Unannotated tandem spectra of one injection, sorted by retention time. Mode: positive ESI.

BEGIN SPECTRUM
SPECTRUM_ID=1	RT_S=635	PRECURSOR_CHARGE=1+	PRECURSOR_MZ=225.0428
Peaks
207.1120 <100%> 123.0550 <94%> 141.0655 <81%> 124.0389 <29%> 208.1156 <20%> 197.0954 <16%>
105.0333 <15%> 165.0543 <15%> 166.9567 <14%> 124.0583 <9%> 102.0912 <8%> 209.0278 <7%>
142.0690 <7%> 206.1284 <6%> 150.0657 <5%> 206.1164 <5%>
END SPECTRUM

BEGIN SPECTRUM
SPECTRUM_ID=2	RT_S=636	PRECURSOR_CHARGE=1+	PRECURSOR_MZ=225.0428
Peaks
209.0279 <100%> 207.1431 <58%> 208.0440 <22%> 179.2199 <9%> 189.1491 <8%> 123.1539 <6%>
165.1520 <6%> 151.1367 <6%> 211.0769 <5%> 197.1668 <5%> 209.9921 <3%> 183.1994 <3%>
206.1845 <3%> 169.0495 <3%> 109.0996 <3%> 167.0733 <3%> 137.1142 <3%> 153.1177 <2%>
113.1394 <2%> 141.0480 <2%> 147.0297 <2%> 193.1563 <2%> 115.1485 <2%> 195.2425 <1%>
125.1435 <1%> 135.1071 <1%> 181.1729 <1%> 99.0547 <1%>
END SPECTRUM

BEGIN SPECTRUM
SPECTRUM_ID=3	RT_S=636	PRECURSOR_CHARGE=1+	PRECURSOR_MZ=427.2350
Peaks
140.1066 <100%> 427.2307 <23%> 111.0438 <18%> 185.1174 <13%> 203.1265 <12%> 129.0545 <12%>
139.1113 <10%> 101.0596 <8%> 133.0857 <8%> 123.0414 <7%> 295.1503 <7%> 181.0841 <5%>
395.2334 <5%> 149.0591 <5%> 123.1164 <4%> 209.0769 <4%> 255.1191 <4%> 183.0621 <4%>
223.0924 <4%> 193.0488 <3%> 410.2163 <3%> 346.1140 <3%> 106.8930 <3%> 99.0609 <2%>
280.8385 <2%> 382.7903 <2%> 253.1440 <2%> 101.0462 <2%>
END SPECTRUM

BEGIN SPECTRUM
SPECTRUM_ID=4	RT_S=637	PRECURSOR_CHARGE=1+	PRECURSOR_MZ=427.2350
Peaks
269.2445 <100%> 410.3758 <90%> 409.3191 <71%> 315.3021 <63%> 367.2843 <20%> 287.2868 <17%>
297.2522 <17%> 129.0822 <14%> 140.0960 <13%> 391.4443 <9%> 395.3115 <9%> 369.3182 <7%>
203.1792 <7%> 111.0286 <7%> 381.4017 <7%> 295.2722 <6%> 339.2851 <6%> 235.2335 <5%>
323.2529 <5%> 418.9110 <5%> 383.2104 <5%> 325.2344 <5%> 311.2717 <4%> 380.4414 <4%>
255.2736 <4%> 309.3293 <4%> 379.4469 <4%> 392.2799 <4%>
END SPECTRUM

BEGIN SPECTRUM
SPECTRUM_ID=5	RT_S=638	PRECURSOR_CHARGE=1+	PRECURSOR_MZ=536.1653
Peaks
299.0609 <100%> 281.0503 <58%> 149.0444 <48%> 415.0352 <44%> 344.9751 <20%> 359.0275 <16%>
167.0549 <15%> 223.0628 <11%> 221.0835 <10%> 341.0169 <8%> 239.0939 <6%> 326.9645 <4%>
225.0420 <4%> 144.1379 <4%> 468.1615 <4%> 411.0961 <4%> 412.0988 <3%> 503.1055 <3%>
467.1565 <2%> 147.0653 <2%> 355.0675 <2%> 297.0815 <2%> 283.0286 <1%>
END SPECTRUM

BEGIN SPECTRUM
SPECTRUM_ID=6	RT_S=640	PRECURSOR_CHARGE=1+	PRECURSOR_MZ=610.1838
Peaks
355.0687 <100%> 285.0088 <27%> 221.0835 <25%> 299.0608 <22%> 239.0940 <17%> 149.0444 <16%>
281.0503 <11%> 400.9836 <11%> 415.0353 <10%> 418.9938 <8%> 167.0550 <5%> 344.9755 <5%>
266.9979 <3%> 225.0416 <3%> 373.0793 <2%> 489.0527 <2%> 268.9770 <1%> 359.0285 <1%>
326.9664 <1%>
END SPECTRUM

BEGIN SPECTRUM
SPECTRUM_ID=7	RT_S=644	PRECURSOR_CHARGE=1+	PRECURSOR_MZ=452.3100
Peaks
393.3018 <100%> 394.3356 <35%> 435.3324 <31%> 392.3085 <24%> 434.3722 <22%> 411.3044 <8%>
420.4273 <3%> 417.2469 <3%> 407.4012 <3%> 416.3499 <3%> 317.2784 <3%> 324.1029 <2%>
408.1649 <2%> 351.2616 <2%> 390.4270 <2%> 364.1781 <2%> 336.3747 <2%> 376.3107 <2%>
378.3507 <2%> 283.2512 <2%> 365.3332 <2%> 391.3454 <2%> 374.2437 <2%> 433.2983 <1%>
421.3842 <1%> 350.1728 <1%> 340.3147 <1%> 410.2882 <1%>
END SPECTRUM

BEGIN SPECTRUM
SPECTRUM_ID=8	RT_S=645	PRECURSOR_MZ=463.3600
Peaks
446.2196 <100%> 376.3373 <67%> 445.3733 <62%> 431.3777 <17%> 403.2659 <15%> 375.3517 <13%>
405.4460 <11%> 390.3967 <8%> 427.4048 <7%> 419.3889 <6%> 401.4392 <5%> 404.7093 <4%>
455.1308 <4%> 378.2752 <4%> 433.3828 <4%> 291.3239 <3%> 399.3763 <3%> 387.3429 <3%>
407.1559 <3%> 347.2116 <3%> 333.3091 <3%> 297.0663 <3%> 175.1403 <3%> 389.4240 <3%>
277.1462 <3%> 444.5211 <3%> 400.3745 <2%> 164.8614 <2%>
END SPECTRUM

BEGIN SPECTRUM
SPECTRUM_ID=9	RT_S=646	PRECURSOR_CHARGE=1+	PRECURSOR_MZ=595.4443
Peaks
144.0543 <100%> 204.1208 <81%> 535.3657 <63%> 577.4022 <33%> 537.4486 <23%> 578.4720 <16%>
551.3325 <9%> 519.4532 <8%> 203.0766 <8%> 507.4404 <6%> 536.3434 <6%> 587.1940 <6%>
557.9515 <6%> 409.1096 <6%> 559.3910 <6%> 307.2607 <6%> 549.6350 <6%> 501.3871 <5%>
563.6562 <5%> 337.1884 <5%> 521.5386 <5%> 465.4280 <4%> 564.8741 <4%> 365.2081 <4%>
511.4229 <4%> 392.2586 <4%> 435.4470 <4%> 323.2305 <4%>
END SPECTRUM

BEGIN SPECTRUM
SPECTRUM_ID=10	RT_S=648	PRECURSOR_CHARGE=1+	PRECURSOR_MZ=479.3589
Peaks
392.2530 <100%> 308.1961 <61%> 374.2425 <30%> 341.2665 <5%> 102.1274 <4%> 291.7665 <3%>
373.6566 <2%> 124.1098 <2%> 140.9563 <2%> 426.1689 <2%>
END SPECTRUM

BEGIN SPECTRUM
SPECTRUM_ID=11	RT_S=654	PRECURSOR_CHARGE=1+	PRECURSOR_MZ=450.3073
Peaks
392.2529 <100%> 308.1961 <54%> 374.2426 <39%> 355.1963 <4%> 191.1074 <3%> 377.2588 <3%>
406.8047 <3%> 166.1783 <3%> 338.8860 <3%> 107.0483 <2%> 105.1329 <2%> 102.1265 <2%>
END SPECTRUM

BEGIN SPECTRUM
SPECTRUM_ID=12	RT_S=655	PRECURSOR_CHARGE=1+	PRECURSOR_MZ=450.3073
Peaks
392.3002 <100%> 432.3738 <11%> 391.6731 <5%> 433.2900 <4%> 393.2824 <4%> 431.3764 <3%>
376.3406 <3%> 362.3193 <2%> 377.3782 <2%> 390.2844 <2%> 394.2501 <2%> 415.3499 <2%>
404.3867 <1%> 418.3680 <1%> 387.3632 <1%> 355.3616 <1%> 434.2149 <1%> 206.1488 <1%>
315.0709 <1%> 414.4387 <1%> 271.2401 <1%>
END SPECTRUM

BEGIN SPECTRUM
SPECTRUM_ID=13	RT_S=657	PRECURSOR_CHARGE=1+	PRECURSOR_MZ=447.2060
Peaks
447.2042 <100%> 353.1866 <47%> 391.1421 <24%> 165.0306 <8%> 297.1243 <7%> 241.0615 <3%>
335.0798 <1%> 161.0721 <1%> 95.0254 <1%> 147.1162 <1%>
END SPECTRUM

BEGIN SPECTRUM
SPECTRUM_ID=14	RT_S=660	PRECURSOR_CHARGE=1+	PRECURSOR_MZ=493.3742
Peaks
392.2841 <100%> 475.3327 <96%> 102.1012 <67%> 435.4156 <44%> 433.2897 <32%> 476.3525 <30%>
461.3349 <23%> 448.4826 <18%> 417.3563 <17%> 437.2461 <17%> 457.4319 <13%> 419.4019 <12%>
393.3208 <11%> 458.3886 <11%> 465.4823 <9%> 373.2240 <9%> 484.8183 <8%> 434.1768 <6%>
347.3608 <6%> 439.3154 <6%> 343.1780 <6%> 307.2326 <5%> 363.2983 <5%> 365.4124 <5%>
374.2000 <5%> 447.2930 <5%> 405.3299 <5%> 477.3231 <4%>
END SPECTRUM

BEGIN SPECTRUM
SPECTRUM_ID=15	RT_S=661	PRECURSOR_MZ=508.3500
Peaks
223.1322 <100%> 490.9450 <65%> 489.9500 <24%> 175.9474 <18%> 135.0803 <14%> 116.1063 <13%>
462.9460 <12%> 242.9335 <11%> 426.9844 <11%> 99.0435 <9%> 309.2050 <9%> 106.8886 <9%>
345.0042 <8%> 415.7208 <8%> 443.9376 <7%> 284.1815 <7%> 379.6713 <7%> 226.1793 <7%>
182.7978 <6%> 103.0066 <6%> 129.9481 <5%>
END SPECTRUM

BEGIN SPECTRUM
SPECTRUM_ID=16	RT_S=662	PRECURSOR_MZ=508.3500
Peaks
491.3490 <100%> 223.1406 <17%> 490.3343 <15%> 421.4111 <5%> 499.7962 <4%> 450.4495 <3%>
448.3256 <3%> 476.3895 <2%> 309.1389 <2%> 473.3563 <1%> 393.3087 <1%> 472.2168 <1%>
492.3925 <1%> 464.2708 <1%> 449.3398 <1%> 445.2034 <1%> 319.2365 <1%>
END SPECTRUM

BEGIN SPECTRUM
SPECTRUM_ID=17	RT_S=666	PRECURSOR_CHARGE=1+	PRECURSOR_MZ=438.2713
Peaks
421.3168 <100%> 338.2600 <95%> 393.3412 <54%> 298.2296 <26%> 420.3650 <18%> 338.9990 <8%>
392.3224 <5%> 421.9969 <5%> 382.4096 <3%> 365.4040 <2%> 378.2484 <2%> 406.3974 <1%>
364.3163 <1%> 394.2639 <1%>
END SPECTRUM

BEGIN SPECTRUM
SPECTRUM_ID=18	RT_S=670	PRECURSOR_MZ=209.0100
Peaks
191.1120 <100%> 193.0897 <25%> 151.0689 <22%> 149.0912 <20%> 167.0889 <20%> 163.2074 <16%>
181.1936 <14%> 153.0245 <12%> 135.1511 <7%> 125.0439 <6%> 123.1015 <6%> 194.0429 <5%>
121.1133 <5%> 173.2021 <5%> 177.1545 <4%> 194.9733 <4%> 137.1407 <3%> 192.1552 <3%>
180.2005 <3%> 131.0605 <2%> 147.0817 <2%> 110.9950 <2%> 139.0958 <2%> 97.1160 <2%>
85.0593 <1%>
END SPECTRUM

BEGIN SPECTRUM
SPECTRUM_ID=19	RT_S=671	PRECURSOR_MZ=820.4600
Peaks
201.1113 <100%> 202.1147 <45%> 129.0542 <34%> 183.1008 <33%> 402.2188 <33%> 111.0437 <28%>
401.2157 <27%> 403.2209 <22%> 184.1041 <16%> 255.1579 <16%> 203.1164 <16%> 329.1578 <14%>
330.1613 <13%> 256.1616 <11%> 603.3234 <10%> 331.1641 <8%> 130.0574 <8%> 383.2051 <7%>
803.4261 <6%> 101.0593 <6%> 312.1524 <6%> 602.3204 <6%> 112.0471 <6%> 384.2078 <5%>
147.0649 <5%> 257.1641 <5%> 531.2679 <5%> 311.1476 <4%>
END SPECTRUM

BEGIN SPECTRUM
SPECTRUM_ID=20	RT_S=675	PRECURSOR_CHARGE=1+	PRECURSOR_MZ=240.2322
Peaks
181.2041 <100%> 222.1742 <58%> 100.0725 <24%> 223.1542 <22%> 194.2187 <13%> 208.1727 <10%>
198.1350 <10%> 182.1877 <9%> 164.1363 <8%> 142.1550 <6%> 156.0179 <5%> 199.0424 <5%>
195.0873 <5%> 183.2016 <4%> 139.0705 <3%> 110.0923 <3%> 137.9520 <3%> 175.1847 <3%>
141.1493 <3%> 150.1625 <3%> 169.1461 <3%> 157.1590 <3%> 176.2085 <2%> 178.1963 <2%>
229.9268 <2%> 177.2137 <2%> 223.7607 <2%> 211.1775 <2%>
END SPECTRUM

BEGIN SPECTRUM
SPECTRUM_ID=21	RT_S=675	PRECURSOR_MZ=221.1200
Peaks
221.1167 <100%> 165.0543 <25%> 179.1063 <14%> 193.1218 <3%> 203.1063 <3%> 175.1113 <3%>
137.0593 <2%> 161.0958 <1%> 165.0917 <1%> 203.1428 <1%> 151.0746 <1%> 203.1791 <1%>
163.1113 <1%> 175.0750 <1%> 151.1114 <1%> 133.1009 <1%>
END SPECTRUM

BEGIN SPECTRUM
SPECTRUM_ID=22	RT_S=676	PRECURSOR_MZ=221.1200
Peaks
165.0197 <100%> 203.1040 <55%> 179.1829 <11%> 175.1451 <8%> 163.1012 <7%> 193.1580 <5%>
151.0957 <3%> 85.0646 <3%> 137.1164 <3%> 149.1110 <2%> 161.0646 <2%> 133.0824 <2%>
147.1309 <2%> 123.1404 <2%> 203.8663 <1%>
END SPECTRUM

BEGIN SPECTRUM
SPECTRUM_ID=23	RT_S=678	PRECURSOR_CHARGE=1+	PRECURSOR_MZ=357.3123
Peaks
240.2391 <100%> 339.2003 <11%> 301.1387 <7%> 245.2060 <5%> 340.2754 <4%> 240.9159 <3%>
269.2248 <2%> 115.0794 <2%> 297.2130 <2%> 255.2430 <2%> 321.2386 <2%> 283.1815 <2%>
299.2290 <1%> 281.1870 <1%> 227.1024 <1%> 137.0903 <1%> 231.2671 <1%> 341.0811 <1%>
END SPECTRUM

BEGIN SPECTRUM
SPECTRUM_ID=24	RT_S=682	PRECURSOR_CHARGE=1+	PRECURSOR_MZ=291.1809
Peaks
235.0830 <100%> 273.2342 <80%> 221.1962 <51%> 274.1634 <19%> 179.0743 <18%> 169.1835 <15%>
245.2059 <13%> 259.2713 <11%> 249.2628 <9%> 263.1752 <9%> 231.2866 <7%> 255.2760 <7%>
149.1286 <7%> 193.2113 <6%> 233.2045 <6%> 207.2227 <5%> 151.1461 <5%> 203.2433 <5%>
189.1681 <4%> 272.3204 <3%> 173.1375 <3%> 228.1053 <3%> 219.1668 <3%> 177.1997 <3%>
247.2840 <3%> 153.1425 <2%> 181.2168 <2%> 195.2500 <2%>
END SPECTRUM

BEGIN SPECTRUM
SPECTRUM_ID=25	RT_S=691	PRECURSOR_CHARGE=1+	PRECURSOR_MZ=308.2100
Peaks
290.2649 <100%> 207.1348 <99%> 224.2844 <57%> 250.1481 <30%> 291.1725 <30%> 225.1573 <17%>
202.1522 <14%> 252.0965 <13%> 262.3193 <13%> 272.2849 <9%> 237.1711 <9%> 270.9138 <9%>
286.3000 <8%> 133.0761 <8%> 254.2895 <7%> 99.0631 <6%> 248.1211 <6%> 293.2762 <6%>
190.2256 <6%> 231.2184 <6%> 291.8155 <5%> 207.9135 <5%> 275.2401 <5%> 151.0826 <5%>
273.1868 <5%> 247.2217 <5%> 263.3231 <5%> 164.1626 <5%>
END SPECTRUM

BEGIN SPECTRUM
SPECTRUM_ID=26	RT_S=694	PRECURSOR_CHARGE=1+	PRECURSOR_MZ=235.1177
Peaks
217.2122 <100%> 165.1089 <20%> 179.1624 <16%> 135.0872 <11%> 177.1968 <10%> 151.1683 <10%>
161.1987 <9%> 193.1424 <9%> 136.9746 <7%> 149.1408 <5%> 123.0840 <4%> 218.0858 <4%>
207.2590 <4%> 133.1625 <2%> 199.2351 <2%> 166.0059 <2%> 203.0630 <2%> 111.0759 <1%>
139.0517 <1%> 153.1901 <1%>
END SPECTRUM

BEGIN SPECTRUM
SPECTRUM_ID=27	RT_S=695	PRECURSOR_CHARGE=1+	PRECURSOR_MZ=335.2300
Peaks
317.2100 <100%> 303.2218 <26%> 265.2555 <16%> 277.2322 <6%> 318.2437 <6%> 299.1737 <6%>
289.2418 <5%> 279.2252 <5%> 293.2844 <4%> 233.1584 <4%> 123.0456 <4%> 217.2036 <3%>
275.2314 <3%> 195.1513 <3%> 223.1092 <3%> 307.3734 <3%> 221.1794 <2%> 179.0892 <2%>
177.1461 <2%> 119.0238 <2%> 251.2140 <2%> 191.1421 <2%> 263.2049 <1%> 149.1656 <1%>
213.1748 <1%> 247.2309 <1%> 219.1813 <1%> 281.2947 <1%>
END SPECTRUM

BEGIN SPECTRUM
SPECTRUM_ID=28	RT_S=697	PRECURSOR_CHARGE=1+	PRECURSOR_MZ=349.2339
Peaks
331.2512 <100%> 199.2021 <44%> 149.0109 <16%> 332.2766 <13%> 247.0947 <12%> 303.3436 <12%>
291.2643 <12%> 289.0910 <11%> 313.3293 <10%> 233.1808 <10%> 317.2522 <9%> 123.1623 <8%>
307.2718 <7%> 275.0895 <6%> 293.2554 <5%> 218.9702 <4%> 261.1978 <4%> 137.1119 <4%>
287.2597 <4%> 181.1535 <4%> 193.2417 <4%> 340.3352 <3%> 321.3155 <3%> 195.1420 <3%>
191.2462 <3%> 173.1132 <3%> 314.3484 <3%> 207.2461 <3%>
END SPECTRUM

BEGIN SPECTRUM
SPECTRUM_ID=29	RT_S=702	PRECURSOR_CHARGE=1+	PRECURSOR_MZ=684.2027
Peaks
359.0272 <100%> 341.0167 <46%> 149.0443 <44%> 225.0420 <39%> 285.0087 <35%> 221.0833 <30%>
355.0686 <26%> 239.0938 <23%> 299.0605 <21%> 167.0548 <15%> 400.9832 <11%> 281.0507 <10%>
418.9947 <7%> 324.9858 <6%> 429.0888 <5%> 223.0627 <5%> 266.9992 <3%> 342.9962 <3%>
344.9732 <3%> 209.0103 <3%> 227.0227 <2%> 475.0005 <2%> 199.1686 <2%> 207.0332 <2%>
147.0648 <2%> 268.9783 <2%> 603.3264 <2%> 415.0324 <2%>
END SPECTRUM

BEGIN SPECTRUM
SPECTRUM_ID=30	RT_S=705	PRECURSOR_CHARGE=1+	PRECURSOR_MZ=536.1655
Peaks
299.0608 <100%> 281.0502 <56%> 149.0443 <49%> 415.0351 <44%> 344.9751 <21%> 359.0273 <16%>
167.0548 <15%> 223.0628 <10%> 221.0835 <10%> 341.0166 <8%> 239.0938 <6%> 326.9642 <5%>
225.0421 <3%> 147.0650 <3%> 503.1050 <3%> 355.0689 <2%> 297.0807 <1%>
END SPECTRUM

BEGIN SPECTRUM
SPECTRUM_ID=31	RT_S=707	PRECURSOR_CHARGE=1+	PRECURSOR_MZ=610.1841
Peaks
355.0685 <100%> 285.0087 <29%> 221.0833 <25%> 299.0607 <23%> 239.0939 <17%> 149.0443 <15%>
281.0502 <12%> 400.9832 <10%> 415.0349 <9%> 418.9940 <7%> 344.9754 <5%> 167.0550 <5%>
266.9976 <3%> 225.0419 <3%> 105.0696 <3%> 489.0524 <2%> 359.0286 <2%> 133.0853 <2%>
373.0791 <2%> 227.1992 <1%> 326.9632 <1%>
END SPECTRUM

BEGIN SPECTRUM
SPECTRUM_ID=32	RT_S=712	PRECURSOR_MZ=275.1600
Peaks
257.1719 <100%> 229.2480 <38%> 258.1572 <30%> 219.0348 <27%> 205.0757 <17%> 231.1990 <17%>
247.2112 <15%> 233.1710 <15%> 217.2090 <15%> 191.1036 <13%> 215.2097 <12%> 201.1310 <11%>
239.9418 <11%> 153.1504 <9%> 187.1370 <8%> 109.1450 <7%> 149.1096 <7%> 203.2368 <6%>
99.1152 <5%> 135.1505 <5%> 163.1595 <5%> 151.0387 <5%> 175.0950 <5%> 177.0623 <4%>
161.0943 <4%> 179.1278 <4%> 243.2038 <3%> 173.1530 <3%>
END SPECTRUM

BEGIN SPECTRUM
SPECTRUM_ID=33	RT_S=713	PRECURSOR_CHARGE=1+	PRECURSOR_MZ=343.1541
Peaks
287.1221 <100%> 325.2545 <80%> 221.1705 <40%> 149.1816 <28%> 283.2494 <27%> 269.2668 <24%>
243.1729 <17%> 326.3118 <14%> 255.2241 <13%> 299.2234 <12%> 205.2056 <11%> 313.2733 <10%>
163.0890 <8%> 308.3066 <8%> 301.1567 <8%> 285.2730 <7%> 288.1762 <7%> 241.2279 <6%>
225.2022 <5%> 296.7618 <5%> 257.2507 <5%> 311.1836 <4%> 263.2937 <4%> 189.2049 <4%>
217.2438 <4%> 223.1996 <4%> 83.1189 <4%> 271.2903 <4%>
END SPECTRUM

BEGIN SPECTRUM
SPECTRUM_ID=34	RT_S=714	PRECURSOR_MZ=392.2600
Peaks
308.1854 <100%> 307.1836 <53%> 374.2411 <30%> 306.1810 <22%> 106.8909 <6%> 221.7924 <5%>
213.2098 <5%> 189.9542 <4%> 171.2168 <4%>
END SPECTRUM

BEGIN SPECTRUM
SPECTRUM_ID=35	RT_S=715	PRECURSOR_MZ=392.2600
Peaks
374.2621 <100%> 308.1808 <27%> 307.1910 <26%> 306.2168 <8%> 290.1749 <4%> 289.1760 <4%>
375.1821 <3%> 309.1700 <2%> 363.2721 <1%> 373.4619 <1%>
END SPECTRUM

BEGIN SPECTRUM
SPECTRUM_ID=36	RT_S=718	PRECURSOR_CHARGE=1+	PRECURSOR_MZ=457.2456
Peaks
439.3808 <100%> 397.2660 <47%> 440.4204 <43%> 399.3817 <32%> 425.3423 <18%> 413.2465 <16%>
438.5084 <14%> 422.3382 <14%> 325.2248 <13%> 383.2072 <12%> 421.4309 <12%> 355.4096 <10%>
341.1933 <9%> 411.3867 <9%> 339.3219 <8%> 311.2502 <8%> 253.2563 <7%> 395.2709 <7%>
369.2715 <7%> 299.2899 <7%> 372.3393 <7%> 371.1291 <6%> 187.1588 <6%> 345.2889 <6%>
420.4630 <6%> 394.3807 <5%> 412.4812 <5%> 414.3384 <5%>
END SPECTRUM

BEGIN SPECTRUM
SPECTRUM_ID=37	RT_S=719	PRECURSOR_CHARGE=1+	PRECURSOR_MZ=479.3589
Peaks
392.2458 <100%> 461.3687 <40%> 419.2568 <15%> 462.3523 <14%> 443.3379 <9%> 421.2621 <9%>
447.3505 <7%> 367.3025 <5%> 420.1672 <4%> 377.3072 <4%> 471.0802 <4%> 433.3621 <4%>
405.3545 <4%> 321.2528 <3%> 361.3285 <3%> 435.2516 <3%> 365.3591 <3%> 366.3732 <3%>
444.3498 <3%> 324.3288 <3%> 347.2268 <2%> 349.3108 <2%> 209.0243 <2%> 255.1533 <2%>
423.1725 <2%> 339.1807 <2%> 417.3040 <2%> 323.2799 <2%>
END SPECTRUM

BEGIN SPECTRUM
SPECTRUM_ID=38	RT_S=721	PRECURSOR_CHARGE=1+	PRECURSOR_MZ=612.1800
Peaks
357.0663 <100%> 355.0684 <59%> 356.0693 <38%> 221.0833 <28%> 285.0085 <26%> 149.0442 <24%>
239.0938 <20%> 299.0608 <18%> 287.0056 <18%> 184.1687 <17%> 301.0576 <16%> 474.3458 <14%>
228.1218 <14%> 402.9808 <14%> 417.0337 <13%> 223.0798 <11%> 310.2000 <11%> 420.9916 <11%>
286.0087 <11%> 281.0502 <10%> 222.0843 <8%> 300.0606 <7%> 241.0908 <7%> 283.0476 <7%>
167.0547 <7%> 282.0508 <6%> 473.3421 <6%> 511.3008 <5%>
END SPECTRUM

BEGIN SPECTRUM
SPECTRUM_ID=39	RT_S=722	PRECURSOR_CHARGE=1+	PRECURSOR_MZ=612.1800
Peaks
357.0986 <100%> 355.0859 <53%> 356.1092 <44%> 595.3124 <13%> 474.3816 <10%> 579.2178 <9%>
603.8007 <6%> 567.3865 <6%> 594.4703 <6%> 310.3245 <6%> 473.4278 <5%> 283.0779 <4%>
511.4171 <4%> 281.1338 <4%> 371.0854 <3%> 373.1976 <3%> 184.1459 <3%> 577.4689 <3%>
221.1334 <3%> 554.3948 <3%> 266.9312 <2%> 357.8264 <2%> 372.3613 <2%> 228.2530 <2%>
223.1819 <2%> 593.5656 <2%> 602.8859 <2%> 552.4378 <2%>
END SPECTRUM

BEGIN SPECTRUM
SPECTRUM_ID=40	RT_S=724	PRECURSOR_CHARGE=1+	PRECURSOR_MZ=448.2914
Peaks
390.3131 <100%> 430.3582 <13%> 431.2260 <11%> 432.2538 <9%> 364.3806 <8%> 413.3781 <4%>
392.2490 <3%> 389.3406 <3%> 391.4357 <2%> 439.5159 <2%> 388.3797 <2%> 416.3794 <2%>
318.2595 <2%> 371.2369 <2%> 402.3938 <2%> 385.3292 <2%> 294.2883 <2%> 403.4463 <1%>
109.1008 <1%> 169.1227 <1%> 346.3386 <1%> 348.2595 <1%> 204.2462 <1%> 219.1938 <1%>
END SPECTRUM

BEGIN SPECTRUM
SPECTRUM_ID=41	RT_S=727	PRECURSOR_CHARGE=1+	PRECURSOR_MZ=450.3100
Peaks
392.3355 <100%> 432.3944 <63%> 433.2710 <33%> 441.3466 <17%> 391.4716 <15%> 390.3246 <9%>
393.2813 <9%> 441.9815 <8%> 418.4051 <7%> 415.3275 <6%> 320.3843 <6%> 348.1931 <6%>
157.1273 <5%> 394.0468 <5%> 434.2629 <5%> 123.1140 <5%> 400.0174 <5%> 386.4036 <5%>
366.1107 <4%> 377.3677 <4%> 349.2830 <4%> 209.1516 <4%> 403.6939 <4%> 422.5007 <3%>
372.3488 <3%> 406.2787 <3%> 140.0361 <3%> 388.0468 <3%>
END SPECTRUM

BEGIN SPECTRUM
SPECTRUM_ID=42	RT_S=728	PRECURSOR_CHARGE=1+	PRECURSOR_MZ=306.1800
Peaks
288.3470 <100%> 223.2160 <94%> 289.2313 <42%> 222.1662 <27%> 287.3483 <10%> 274.1457 <9%>
260.2932 <7%> 193.2125 <5%> 229.2609 <5%> 198.1281 <5%> 125.1621 <5%> 245.2599 <4%>
139.0175 <4%> 264.1777 <4%> 164.1908 <4%> 207.2159 <4%> 266.1367 <3%> 253.2877 <3%>
100.1021 <3%> 203.2105 <3%> 244.0032 <3%> 246.1953 <3%> 225.2769 <2%> 255.0775 <2%>
292.0924 <2%> 215.1014 <2%> 95.0728 <2%> 248.3008 <2%>
END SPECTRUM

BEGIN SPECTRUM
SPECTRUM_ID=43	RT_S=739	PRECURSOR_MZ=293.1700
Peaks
275.2148 <100%> 109.0766 <50%> 127.0521 <41%> 149.0839 <36%> 237.0901 <29%> 233.1685 <18%>
257.2212 <16%> 219.1802 <15%> 265.2950 <14%> 261.1987 <13%> 247.2120 <12%> 249.2696 <11%>
251.2198 <10%> 235.1331 <9%> 167.1273 <8%> 276.1449 <7%> 165.1117 <6%> 175.1532 <6%>
223.1532 <6%> 137.0779 <5%> 195.1557 <5%> 209.1652 <5%> 153.1156 <5%> 217.2363 <5%>
163.1950 <5%> 135.1228 <5%> 221.2237 <4%> 187.2293 <4%>
END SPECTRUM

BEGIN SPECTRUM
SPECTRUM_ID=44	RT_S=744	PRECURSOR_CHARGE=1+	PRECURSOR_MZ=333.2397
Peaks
233.1849 <100%> 315.2939 <68%> 303.2758 <9%> 287.2259 <8%> 273.2801 <8%> 316.2462 <6%>
234.0290 <5%> 275.2414 <5%> 149.1217 <5%> 291.3549 <4%> 263.3325 <4%> 205.2375 <4%>
251.2876 <3%> 257.2933 <3%> 255.2563 <3%> 297.3622 <3%> 193.1703 <3%> 151.1236 <3%>
245.1448 <2%> 305.3754 <2%> 277.3091 <2%> 259.1946 <2%> 289.3595 <2%> 167.2004 <2%>
211.2596 <2%> 135.0990 <2%> 191.1155 <2%> 219.2321 <1%>
END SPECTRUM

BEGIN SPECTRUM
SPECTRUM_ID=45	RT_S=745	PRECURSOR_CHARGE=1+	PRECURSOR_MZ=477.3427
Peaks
390.2633 <100%> 468.9707 <58%> 459.4074 <29%> 460.4053 <24%> 445.3571 <11%> 417.2502 <9%>
419.4093 <5%> 418.5111 <5%> 403.3403 <4%> 441.4758 <4%> 433.5218 <4%> 102.0992 <4%>
105.1318 <3%> 458.5439 <3%> 391.0301 <3%> 376.3887 <2%> 351.3179 <2%> 442.4513 <2%>
421.2118 <2%> 357.2794 <2%> 401.2839 <2%> 394.6862 <2%> 436.2962 <2%> 277.2273 <2%>
347.2918 <2%> 299.1854 <2%> 271.1612 <2%> 377.3947 <2%>
END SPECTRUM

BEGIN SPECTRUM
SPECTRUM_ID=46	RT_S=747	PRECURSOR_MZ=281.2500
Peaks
263.2420 <100%> 245.2508 <30%> 249.2372 <13%> 123.1059 <11%> 169.1860 <10%> 221.2295 <9%>
264.2906 <9%> 225.2396 <9%> 235.2987 <8%> 207.1773 <8%> 197.2054 <5%> 179.2086 <5%>
165.1303 <5%> 115.1186 <5%> 253.2326 <4%> 161.1713 <4%> 97.1257 <4%> 193.2097 <4%>
211.2588 <4%> 189.2357 <3%> 175.1660 <3%> 149.0799 <3%> 183.1927 <3%> 109.1442 <3%>
139.1335 <3%> 181.1876 <3%> 113.1217 <3%> 163.1554 <3%>
END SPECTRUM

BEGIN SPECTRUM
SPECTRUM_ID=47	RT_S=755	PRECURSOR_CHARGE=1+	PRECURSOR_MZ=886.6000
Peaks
133.0854 <100%> 277.2154 <46%> 233.1889 <41%> 278.2185 <40%> 234.1923 <32%> 134.0887 <23%>
121.0643 <19%> 177.1111 <18%> 165.0902 <17%> 147.0797 <16%> 279.2216 <16%> 90.0630 <12%>
131.0697 <11%> 117.0905 <8%> 235.1943 <8%> 178.1152 <7%> 227.1990 <7%> 191.1056 <6%>
209.1176 <6%> 149.0950 <6%> 260.2082 <6%> 175.0953 <5%> 135.0899 <5%> 148.0828 <5%>
122.0680 <5%> 166.0938 <5%> 259.2032 <4%> 167.1044 <3%>
END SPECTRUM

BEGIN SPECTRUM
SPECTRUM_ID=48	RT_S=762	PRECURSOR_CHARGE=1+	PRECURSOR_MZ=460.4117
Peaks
348.3430 <100%> 321.3349 <30%> 140.1414 <10%> 347.3724 <7%> 349.2189 <5%> 443.3304 <4%>
442.4663 <4%> 235.2526 <2%> 209.1994 <2%> 425.4252 <1%> 404.3214 <1%>
END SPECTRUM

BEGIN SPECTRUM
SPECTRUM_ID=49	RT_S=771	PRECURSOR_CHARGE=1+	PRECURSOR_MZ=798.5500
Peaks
133.0855 <100%> 233.1890 <64%> 234.1925 <52%> 277.2153 <42%> 121.0644 <40%> 278.2188 <38%>
147.0800 <31%> 134.0889 <26%> 90.0629 <21%> 165.0905 <19%> 235.1959 <15%> 279.2222 <14%>
227.1997 <14%> 148.0832 <13%> 177.1115 <13%> 149.0956 <13%> 122.0679 <12%> 166.0939 <10%>
131.0695 <9%> 163.1114 <6%> 150.0988 <5%> 177.1262 <5%> 135.0894 <5%> 135.0803 <5%>
209.1169 <5%> 91.0636 <4%> 117.0908 <4%> 175.0963 <4%>
END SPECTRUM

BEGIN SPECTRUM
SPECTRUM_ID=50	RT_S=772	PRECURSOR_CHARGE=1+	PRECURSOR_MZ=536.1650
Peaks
299.0612 <100%> 281.0506 <56%> 149.0446 <52%> 415.0356 <38%> 344.9754 <26%> 167.0551 <16%>
359.0277 <16%> 223.0630 <10%> 221.0836 <10%> 341.0171 <8%> 239.0944 <7%> 326.9647 <5%>
225.0423 <5%> 355.0690 <3%> 147.0652 <3%> 503.1064 <2%> 283.0293 <2%> 297.0828 <1%>
399.0042 <1%>
END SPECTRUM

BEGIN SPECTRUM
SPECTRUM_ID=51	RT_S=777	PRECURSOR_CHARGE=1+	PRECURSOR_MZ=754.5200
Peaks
133.0855 <100%> 277.2155 <43%> 278.2185 <43%> 233.1891 <35%> 234.1924 <31%> 134.0888 <26%>
177.1114 <21%> 121.0644 <21%> 279.2217 <20%> 165.0904 <19%> 147.0799 <13%> 90.0629 <12%>
235.1959 <10%> 131.0698 <9%> 166.0938 <9%> 227.1995 <9%> 178.1150 <7%> 122.0679 <7%>
149.0954 <7%> 148.0833 <7%> 135.0896 <6%> 260.2079 <5%> 175.0956 <5%> 209.1163 <4%>
191.1057 <4%> 259.2050 <4%> 117.0907 <4%> 192.1094 <3%>
END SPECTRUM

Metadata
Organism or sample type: Homo sapiens
Instrument: LTQ Orbitrap Velos
Material: primary lung fibroblasts
Method: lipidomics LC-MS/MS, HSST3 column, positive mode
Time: 36 h
Treatment: icMERS-CoV infection
Project: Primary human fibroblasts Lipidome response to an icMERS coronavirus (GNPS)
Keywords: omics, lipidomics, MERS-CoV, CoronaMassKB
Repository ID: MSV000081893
